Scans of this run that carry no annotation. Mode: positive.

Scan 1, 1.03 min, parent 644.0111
# ProductMz	Int.
644.0028	100
639.9528	10
638.9313	9
622.9512	7
602.9771	12
602.1519	12
602.0270	67
584.0101	17
582.0375	19
536.6781	15
520.0092	8
518.0328	9
508.1190	20
502.7433	28
494.6874	12
455.9782	9
409.8423	18
357.3786	13
300.8101	17
287.2124	16
249.9185	10

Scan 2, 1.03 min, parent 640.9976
# ProductMz	Int.
637.9788	10
622.0381	10
619.0150	9
603.0538	12
602.0291	100
601.9935	52
600.9229	7
540.0146	15
537.9838	9
519.9521	13
517.9800	7
510.5793	5
419.1040	8
393.9020	9
335.9504	10
309.8072	5
245.9439	8
186.9617	13

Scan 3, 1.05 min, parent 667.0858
# ProductMz	Int.
623.0425	13
621.9998	100
621.8644	12
539.9880	11
478.9987	2
478.0040	4
477.9669	4
475.9998	3
393.9781	2

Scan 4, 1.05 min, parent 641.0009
# ProductMz	Int.
637.9632	9
622.0091	12
619.9357	10
606.1080	9
603.1379	10
603.0675	8
603.0129	15
602.1174	8
602.0344	100
601.9490	10
601.8779	11
582.1082	13
582.0722	14
562.8389	10
558.0406	7
538.0361	24
518.0360	16
478.0272	13
456.8484	16
442.8340	13
328.7469	14
312.0143	16
308.9592	8
299.9957	17
273.9856	12
271.0023	19

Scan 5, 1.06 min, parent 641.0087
# ProductMz	Int.
621.9726	8
619.9429	15
604.1401	12
603.9736	7
603.0167	11
602.9701	7
602.0088	100
601.9199	6
588.6560	4
582.9954	11
581.9772	9
541.9967	12
541.7969	6
539.9662	16
537.8565	6
518.0088	12
496.9667	4
494.7921	8
455.8445	8
394.9605	9
314.8434	8

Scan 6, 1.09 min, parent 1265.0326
# ProductMz	Int.
1201.6393	9
1157.4152	5
997.1472	5
944.3901	4
841.5125	8
705.9612	9
645.0687	10
645.0116	5
644.9656	15
644.9117	12
644.0331	49
643.9614	100
643.9095	36
643.7480	11
622.9082	5
614.2757	10
596.6436	10
550.6439	7
541.8012	12
518.7354	6
504.7255	12
461.0202	11
454.9222	8

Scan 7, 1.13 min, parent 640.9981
# ProductMz	Int.
641.0059	15
604.0091	3
603.1437	6
603.0264	8
602.9644	6
602.2254	5
602.0174	100
601.9386	7
581.9792	5
577.1003	4
566.8570	5
558.0800	7
540.2105	8
540.0060	5
537.1910	4
530.5104	4
518.7733	4
502.0015	6
495.3211	4
487.8846	6
478.0037	3
462.4330	8
359.8801	3
359.0108	8
319.9212	3

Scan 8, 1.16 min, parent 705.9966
# ProductMz	Int.
706.0034	75
686.0323	9
685.9315	9
666.0361	8
659.9869	14
646.0788	10
645.0211	24
644.9731	11
644.0185	100
643.9406	10
621.9586	6
619.9565	8
607.3885	8
606.7616	9
603.0315	13
602.0283	44
582.0081	22
580.8894	12
575.9229	7
575.6290	11
562.7336	9
554.0329	7
552.8154	8
538.0217	9
535.9263	11
531.9485	12
520.0099	7
497.9855	7
456.0013	9
430.7439	14
415.9081	7
408.8769	13
368.9334	10
356.9221	15
326.8561	11
169.0236	12

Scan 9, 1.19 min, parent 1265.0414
# ProductMz	Int.
1234.3420	7
1201.4915	4
1152.2064	6
1100.3922	7
1035.9561	14
1019.2854	7
959.1574	5
943.3333	6
856.9687	8
837.1859	7
782.6923	17
645.0223	21
643.9929	100
562.7757	11
548.3651	17
534.6882	8

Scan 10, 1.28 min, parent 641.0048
# ProductMz	Int.
641.0018	21
638.9401	9
621.1097	18
620.0642	9
604.7879	7
604.0258	10
603.1004	16
603.0352	13
602.9185	6
602.8204	7
602.0871	15
602.0360	100
602.0018	62
601.9336	14
582.0355	14
578.9439	12
562.0522	8
561.9805	17
540.0229	11
539.9864	9
504.7784	13
496.8745	7
458.0114	8
454.7720	18
432.9602	19
382.9453	16
353.9579	17
350.8791	11
308.9886	16
295.7602	16

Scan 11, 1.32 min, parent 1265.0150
# ProductMz	Int.
1134.4314	6
1096.9630	5
1052.5452	7
1008.6629	7
986.2031	9
906.5740	9
883.9919	11
844.2036	11
810.5712	9
778.6234	9
645.0076	26
644.1190	10
644.0232	100
643.1237	8
632.0758	7
607.7673	10
596.8351	6
581.8701	12
555.7341	10
520.7107	8
508.7851	13
416.8597	8

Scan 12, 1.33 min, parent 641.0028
# ProductMz	Int.
641.0046	45
617.9691	10
603.0295	36
602.0176	100
598.5241	10
586.2466	16
582.0237	18
550.1006	6
540.0076	10
538.0933	7
538.0183	14
523.6767	14
476.9847	17
405.8782	15
397.1085	11
331.9986	12
296.2078	15

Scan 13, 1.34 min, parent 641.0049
# ProductMz	Int.
641.0113	12
630.0133	9
624.0259	7
617.9661	3
604.0439	6
603.0264	18
602.0217	100
601.9069	6
599.9729	6
587.5619	2
585.0712	5
582.0121	6
540.0048	3
537.9945	4
518.0110	4
510.4347	8
497.0841	5
495.9113	9
477.8477	4
477.6733	6
450.7670	6
435.9684	5
410.9541	4
408.2061	7
319.9950	5
312.9061	8

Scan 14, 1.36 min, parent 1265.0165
# ProductMz	Int.
1136.8859	7
1084.2517	17
1079.6023	9
1041.6624	7
1010.7726	13
894.0729	11
791.7451	8
646.7743	8
646.0666	11
645.4333	12
645.1213	11
645.0218	10
644.9409	24
644.0286	79
643.9887	100
643.9327	34
624.8363	8
611.5828	8
591.7640	11
580.8837	16
566.7191	10
566.6021	13
554.9711	10
536.5073	4
478.8545	10
472.1939	8
359.9531	9
194.9901	8

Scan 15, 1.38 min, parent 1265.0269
# ProductMz	Int.
1204.7426	8
1184.7430	8
1158.2622	13
1121.3727	6
1110.2312	9
1102.3363	7
1098.3037	6
971.2348	5
854.5406	14
712.8223	7
646.0226	13
645.7333	7
645.0225	28
644.9132	7
644.1647	9
644.0007	100
643.9274	5
643.8510	13
643.6937	5
642.0046	8
634.0923	9
626.6990	7
608.1216	14
596.7113	14
546.8691	9
542.6862	8
512.7142	15
511.6077	8
319.3708	8

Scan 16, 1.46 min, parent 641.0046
# ProductMz	Int.
637.9759	6
619.9575	9
617.8394	9
604.0222	12
603.0978	13
603.0258	46
602.0338	100
582.0557	8
582.0193	6
548.6797	7
541.0734	9
519.0153	5
518.0029	8
500.0047	10
498.8886	13
495.9279	8
486.7028	8
476.9903	6
464.9785	10
455.9847	6
442.8802	8
414.2967	13
411.9854	7
393.9970	8
348.6944	8
342.8089	11
339.0112	9
332.8980	11
322.1203	12
316.7861	13

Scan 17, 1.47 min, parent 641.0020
# ProductMz	Int.
632.0115	10
621.6967	7
613.9736	5
604.0674	9
603.0796	6
603.0228	20
602.7677	14
602.6216	6
602.0289	100
601.9377	16
600.0560	11
594.6203	8
593.2853	18
582.0237	21
556.9803	10
540.0121	8
538.9935	11
538.0170	15
520.0139	23
518.0300	9
515.7787	15
477.1884	12
463.8458	8
460.7752	23
432.9596	5
384.9761	17
320.0034	8
315.2030	12
293.0031	11
229.9270	12

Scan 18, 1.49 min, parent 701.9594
# ProductMz	Int.
697.9518	10
685.9529	7
681.9462	10
680.9785	10
679.9321	6
677.9802	9
646.0012	9
644.9937	15
644.0087	100
643.4634	5
602.0301	13
578.1208	8
573.9463	9
552.7925	9
548.8624	7
496.9093	11
482.6992	13
384.0331	13
370.8615	6
299.1254	15
277.9286	16

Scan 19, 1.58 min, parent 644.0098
# ProductMz	Int.
644.0148	100
641.0347	7
640.3985	3
639.9753	4
636.9383	4
625.7341	3
622.7092	3
622.0467	4
606.7292	4
603.0430	6
602.0948	6
602.0176	29
601.9053	4
600.7495	4
584.0490	6
582.0272	19
565.0322	5
562.0178	6
542.0060	8
540.0068	6
530.8257	3
520.0047	5
490.0670	3
480.7366	3
432.8389	5
415.9633	7
413.9668	6
398.9474	5
392.8000	4
332.9359	5
309.9640	6
228.9872	9

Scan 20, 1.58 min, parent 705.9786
# ProductMz	Int.
705.9891	66
703.9808	11
702.9756	9
688.0302	12
685.9790	14
685.9129	7
679.9805	12
666.1150	9
665.9480	7
661.0078	12
659.9946	7
647.0243	9
645.0613	16
645.0083	25
644.0059	100
622.0577	16
617.9617	5
603.0156	6
602.0162	36
601.9490	14
600.9022	18
582.0247	32
460.7281	14
453.9465	7
429.7431	13
416.9345	17
415.9691	6
387.7431	7
251.9102	9
186.0341	15
125.0292	17

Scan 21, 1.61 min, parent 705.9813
# ProductMz	Int.
686.9904	16
657.8859	17
645.0357	21
644.0136	100
627.7808	16
622.1529	16
622.0605	10
619.9706	9
603.1031	25
603.0039	22
602.1103	19
602.0475	50
601.9877	77
601.8691	14
601.8139	16
592.0258	16
582.2422	12
580.0100	21
573.9998	13
561.7730	15
556.6847	18
540.0031	18
538.0153	13
532.9365	21
532.7294	19
517.9127	12
504.8921	15
455.9426	13
455.8916	14
393.9673	20
295.9768	11
269.9369	20
256.8450	11

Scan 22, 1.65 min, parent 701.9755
# ProductMz	Int.
686.8803	6
677.9908	13
650.6237	4
645.0207	33
644.9707	13
644.0193	100
643.9455	19
635.2097	9
622.0526	6
602.0260	19
601.9395	9
600.0038	7
585.9640	9
581.9946	8
487.8477	8
485.7979	12
295.1864	7

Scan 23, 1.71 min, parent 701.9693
# ProductMz	Int.
699.9365	12
686.0128	11
659.9963	8
645.0307	21
644.9698	5
644.0185	100
634.7209	11
622.0370	12
619.9465	6
603.4377	12
602.0380	50
588.0765	13
582.0329	25
577.3073	14
500.8609	10
497.0112	13
485.9073	16
425.8777	12
317.8907	21
317.8603	12

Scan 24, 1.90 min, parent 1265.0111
# ProductMz	Int.
1142.2983	11
1124.5234	5
1096.6926	7
1010.6740	6
889.2626	8
881.9429	6
843.7609	9
834.6521	7
648.8680	4
646.9869	7
645.0072	36
644.0084	100
619.8099	4
618.5663	7
618.0637	10
603.8445	3
579.0389	5
550.8226	4
478.8515	8
422.7395	7
158.9660	4

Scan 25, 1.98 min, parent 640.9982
# ProductMz	Int.
622.0742	6
603.0323	17
602.0897	9
602.0193	100
599.0273	4
581.9938	3
561.9990	5
543.0080	5
542.0244	3
539.9698	3
499.9850	5
435.9055	7
352.8749	8
308.9839	8
303.2632	3
296.8102	3
254.9182	7
248.9925	7
125.9940	9

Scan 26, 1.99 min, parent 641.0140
# ProductMz	Int.
641.0189	17
638.0004	12
622.0529	8
617.9615	7
603.0454	17
602.0312	100
601.9127	7
599.9999	8
588.0361	8
582.0308	27
547.0739	8
542.0212	10
540.0195	15
539.9733	8
518.0687	4
509.1447	4
508.7214	6
491.3102	4
487.7583	8
456.0535	5
455.9831	6
440.9261	7
419.8585	4
379.0854	6
300.8327	4
233.0118	11
229.9137	6
212.9854	12
191.9563	8

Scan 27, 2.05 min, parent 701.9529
# ProductMz	Int.
645.0328	32
644.0190	100
622.0338	6
602.0158	15
579.7750	7
570.7139	5
541.0739	12
534.0023	7
517.9727	6
499.1637	10
434.8743	10
426.6634	9
414.9264	11
393.9790	10
368.8136	18
362.9547	13
302.8928	11

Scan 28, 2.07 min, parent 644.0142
# ProductMz	Int.
644.0081	100
641.5195	7
640.9980	3
638.0273	4
637.9672	9
620.9620	9
619.9796	4
619.8870	6
617.9665	5
603.0142	11
602.2894	4
602.0179	50
601.8343	8
583.0040	7
582.0164	18
562.0405	9
541.9903	6
540.0113	6
497.9820	5
475.9832	6
455.9858	14
427.9877	4
415.0309	5
414.7934	6
394.9110	5
393.9664	9
334.9687	5
333.8853	5
332.9449	5
332.0206	6
309.9788	6
307.9611	3
285.9517	7
236.9752	5
227.9210	6
186.9716	6

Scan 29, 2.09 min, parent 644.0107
# ProductMz	Int.
644.0192	100
639.9794	16
637.9995	9
603.0885	9
603.0337	27
602.0237	81
599.8833	8
593.9062	7
577.9584	6
562.0074	14
542.0055	7
540.0031	6
539.0073	9
538.0230	8
526.1159	6
518.0131	16
512.7482	10
497.9883	10
455.9588	9
433.9984	7
424.0564	7
415.9785	15
393.9765	8
391.9740	13
351.9564	7
307.1121	17
274.9354	10
271.9367	9
270.9785	7
246.9184	8
214.9711	7
188.0040	9
186.9589	10
156.2008	11

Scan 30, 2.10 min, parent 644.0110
# ProductMz	Int.
644.0188	100
642.0497	6
641.0034	6
639.9666	5
637.9865	7
625.2108	13
617.9536	10
603.0458	4
602.3784	4
602.2170	6
602.0493	91
582.0175	15
562.0342	8
558.0293	7
541.0129	15
540.0380	15
538.0186	5
535.1791	6
530.0800	11
518.0149	11
517.9769	10
468.9175	12
468.8088	11
454.0489	9
436.9637	10
370.9466	9
366.0046	8
358.9535	8
350.9582	14
332.9666	15
309.9573	12
289.9438	8
268.9008	10
242.9394	17
213.9138	12
186.9611	13

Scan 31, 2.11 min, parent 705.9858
# ProductMz	Int.
705.9805	56
703.7126	5
685.9591	23
670.0019	7
659.9985	16
658.0016	9
655.9836	7
647.5085	6
646.0082	8
645.0205	24
644.1048	7
644.0112	100
639.9614	5
622.0402	18
603.0229	15
602.0320	29
582.0144	10
542.0129	6
540.0092	9
478.0021	14
460.8974	17
457.0123	9
393.9666	8
385.8572	7
367.9493	4
125.9928	10

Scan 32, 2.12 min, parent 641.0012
# ProductMz	Int.
641.0003	22
603.6254	4
603.0121	20
602.1231	6
602.0190	100
601.9590	26
582.0066	5
578.9433	5
574.8176	6
542.7390	4
540.0112	10
518.8127	7
517.9831	4
517.7678	7
499.9847	6
478.1343	5
476.8237	7
455.9816	18
446.2419	6
356.9439	6
337.1211	9
332.3337	4
328.8118	7
307.0435	10
248.9849	7
216.2009	4

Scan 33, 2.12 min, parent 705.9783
# ProductMz	Int.
705.9841	100
685.9874	16
665.9703	17
659.9786	10
645.0119	27
644.0060	50
627.9545	10
623.0178	6
622.0733	6
603.0283	7
602.0292	25
601.9585	13
582.0437	12
552.9327	6
549.9446	8
540.0157	9
513.9576	8
494.8846	10
477.9700	8
475.9125	9
462.9295	4
353.9562	6
334.7206	8
272.9252	12
189.0463	11

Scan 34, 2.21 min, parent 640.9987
# ProductMz	Int.
630.9994	9
620.9619	4
606.3176	4
604.0208	10
603.0189	25
602.7709	3
602.0202	100
582.0071	34
575.9713	3
570.8892	7
539.9998	7
523.8602	6
522.0175	8
519.0055	6
518.1160	10
517.9913	13
502.8225	4
342.2362	7
335.0102	9
191.9589	10
125.9923	8

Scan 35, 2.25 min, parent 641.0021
# ProductMz	Int.
637.9620	8
635.3185	11
619.9655	7
609.0486	6
605.0006	9
603.9935	7
603.0336	20
602.0224	100
601.9475	5
601.8791	9
599.9526	11
584.0128	6
562.0045	8
551.7399	8
538.0225	6
518.0211	6
507.1750	8
498.7054	10
483.0509	7
470.9000	6
456.9934	7
414.9645	8
393.9585	7
332.9283	9
320.0855	8
313.1996	9
310.9861	16
254.9100	11
133.9817	11

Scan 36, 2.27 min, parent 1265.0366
# ProductMz	Int.
1190.0037	5
1170.6454	5
1166.7299	7
1126.5331	7
1110.4812	14
1071.3070	10
1060.3843	6
908.8712	11
882.5771	9
858.9077	5
775.5732	9
679.7365	15
645.1347	11
645.0637	5
644.9628	28
644.5046	5
644.1786	46
644.1216	27
644.0678	25
643.9695	100
643.8160	10
622.1717	7
609.0528	14
595.9478	7
589.8690	7
589.5159	8
552.6766	5
548.9805	7
529.7637	16
477.0244	14
459.8480	8
288.8959	6
285.9887	14
234.0303	5
218.1040	9

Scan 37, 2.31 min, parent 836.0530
# ProductMz	Int.
781.0501	5
732.0947	5
715.7122	6
705.9726	6
705.8790	5
695.9468	4
668.1559	10
644.0148	5
584.0922	11
583.7969	6
415.9075	11
221.2491	6
220.2747	5
217.0282	13
216.0262	14
215.0722	9
215.0271	100
214.9152	13
194.8580	8
143.9906	5

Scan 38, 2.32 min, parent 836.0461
# ProductMz	Int.
772.0056	3
724.0163	4
702.4113	3
688.0155	3
679.9564	5
659.9650	6
642.8311	6
631.5458	4
626.7267	4
622.3734	9
622.0353	8
595.8069	7
528.9904	9
524.8823	11
524.7205	7
460.7832	6
444.7668	4
284.7775	6
218.0421	6
217.0208	30
216.1252	4
215.0269	100

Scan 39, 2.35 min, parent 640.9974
# ProductMz	Int.
641.0048	14
605.7156	7
603.0967	7
603.0316	23
602.1218	5
602.0329	100
601.9409	7
582.0428	12
582.0072	5
562.0020	8
558.0245	6
551.6108	6
541.0996	3
540.0077	14
537.9956	5
537.0098	6
516.7392	6
441.9664	7
394.8496	6
393.9768	7
391.9583	6
344.8671	4
331.9736	5
320.9794	8
313.3513	3
310.0346	8
309.9893	8
286.9427	6
226.9850	8

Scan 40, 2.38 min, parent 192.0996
# ProductMz	Int.
192.1012	100
182.0746	3
181.0713	11
175.0701	4
174.0777	4
162.0797	5
152.9306	3
151.0905	7
150.0876	32
149.0794	25
135.0401	5
134.0593	4
132.0780	5
108.0792	11
107.0441	5
106.0641	9

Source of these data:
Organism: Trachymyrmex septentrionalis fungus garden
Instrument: maXis
Latitude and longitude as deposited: 34.92 N, 79.35 W
Extract: dichloromethane-methanol 2:1
Method: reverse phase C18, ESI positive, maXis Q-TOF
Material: fungus garden
Dataset: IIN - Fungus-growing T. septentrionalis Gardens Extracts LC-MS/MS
